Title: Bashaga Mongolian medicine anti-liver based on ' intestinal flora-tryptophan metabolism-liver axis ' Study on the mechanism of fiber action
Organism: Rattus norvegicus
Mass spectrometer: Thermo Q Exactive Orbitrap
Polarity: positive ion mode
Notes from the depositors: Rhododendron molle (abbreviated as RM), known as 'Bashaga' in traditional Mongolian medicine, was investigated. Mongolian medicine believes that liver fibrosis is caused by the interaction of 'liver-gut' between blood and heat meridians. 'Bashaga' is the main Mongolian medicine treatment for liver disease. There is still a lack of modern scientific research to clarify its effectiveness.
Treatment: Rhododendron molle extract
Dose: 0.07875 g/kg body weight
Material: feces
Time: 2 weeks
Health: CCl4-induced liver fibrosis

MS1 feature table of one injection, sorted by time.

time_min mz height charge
4.04 171.035 2.9e5 -
4.04 229.159 2.2e5 -
4.08 411.236 8.1e5 1
4.08 423.274 7.5e5 -
4.08 339.253 7.2e5 -
4.08 366.077 6.9e5 -
4.08 406.267 5.4e5 -
4.08 427.205 4.9e5 2
4.08 449.326 4.4e5 -
4.08 323.258 4.3e5 -
4.08 399.272 3.9e5 -
4.08 315.196 3.9e5 -
4.08 267.196 3.0e5 -
4.08 166.991 2.3e5 -
4.08 419.170 2.2e5 -
4.11 387.253 2.2e6 -
4.11 442.210 1.8e6 2
4.11 130.065 1.4e6 -
4.11 146.060 1.2e6 -
4.11 271.649 1.1e6 -
4.11 193.086 1.1e6 -
4.11 637.275 1.0e6 -
4.11 369.242 1.0e6 1
4.11 335.222 9.1e5 -
4.11 414.307 8.5e5 -
4.11 351.232 7.0e5 -
4.11 427.284 6.5e5 -
4.11 209.081 6.3e5 -
4.11 385.237 6.2e5 -
4.11 419.348 6.0e5 -
4.11 252.123 5.8e5 -
4.11 397.256 5.8e5 -
4.11 514.320 5.6e5 -
4.11 271.206 4.6e5 -
4.11 289.216 4.3e5 -
4.11 406.379 3.9e5 -
4.11 305.247 3.8e5 -
4.11 357.242 3.5e5 -
4.11 391.248 3.0e5 -
4.11 253.195 2.9e5 -
4.15 429.300 1.5e6 1
4.15 609.328 1.5e6 1
4.15 447.311 9.0e5 -
4.15 341.248 8.5e5 -
4.15 475.342 8.4e5 -
4.15 349.201 8.1e5 -
4.15 139.112 7.5e5 -
4.15 425.251 5.3e5 -
4.15 498.325 4.5e5 -
4.15 423.289 4.5e5 -
4.15 549.376 4.5e5 -
4.15 285.185 4.4e5 -
4.15 391.210 3.9e5 -
4.15 371.149 3.8e5 -
4.15 404.252 3.8e5 -
4.15 414.231 3.6e5 -
4.15 235.096 3.2e5 -
4.15 257.190 2.4e5 -
4.15 281.226 2.2e5 -
4.18 440.194 1.4e6 -
4.18 333.242 1.4e6 -
4.18 347.222 1.2e6 -
4.18 359.258 1.0e6 -
4.18 274.237 8.9e5 -
4.18 483.310 7.8e5 -
4.18 181.086 5.0e5 -
4.18 473.363 4.0e5 -
4.18 303.196 3.8e5 -
4.18 659.283 3.5e5 2
4.18 144.081 3.3e5 -
4.18 269.190 3.2e5 -
4.22 200.252 2.0e6 -
4.22 455.315 1.9e6 1
4.22 373.306 1.2e6 -
4.22 279.159 1.0e6 -
4.22 441.300 8.5e5 -
4.22 190.050 6.4e5 -
4.22 443.279 6.0e5 -
4.22 473.290 5.6e5 -
4.22 503.299 5.1e5 -
4.22 341.269 5.0e5 -
4.22 247.133 4.6e5 -
4.25 201.230 1.1e6 -
4.25 207.065 8.6e5 -
4.25 299.237 8.3e5 -
4.25 388.256 5.9e5 -
4.25 212.128 5.3e5 -
4.25 563.356 5.2e5 -
4.25 367.248 2.1e5 -
4.25 139.075 2.1e5 -
4.29 613.359 1.5e6 1
4.29 403.248 1.4e6 -
4.29 442.316 1.0e6 -
4.29 333.206 9.8e5 -
4.29 445.295 9.0e5 -
4.29 273.148 6.9e5 -
4.29 321.242 6.4e5 -
4.29 384.238 5.9e5 -
4.29 317.248 5.7e5 -
4.29 401.161 5.6e5 -
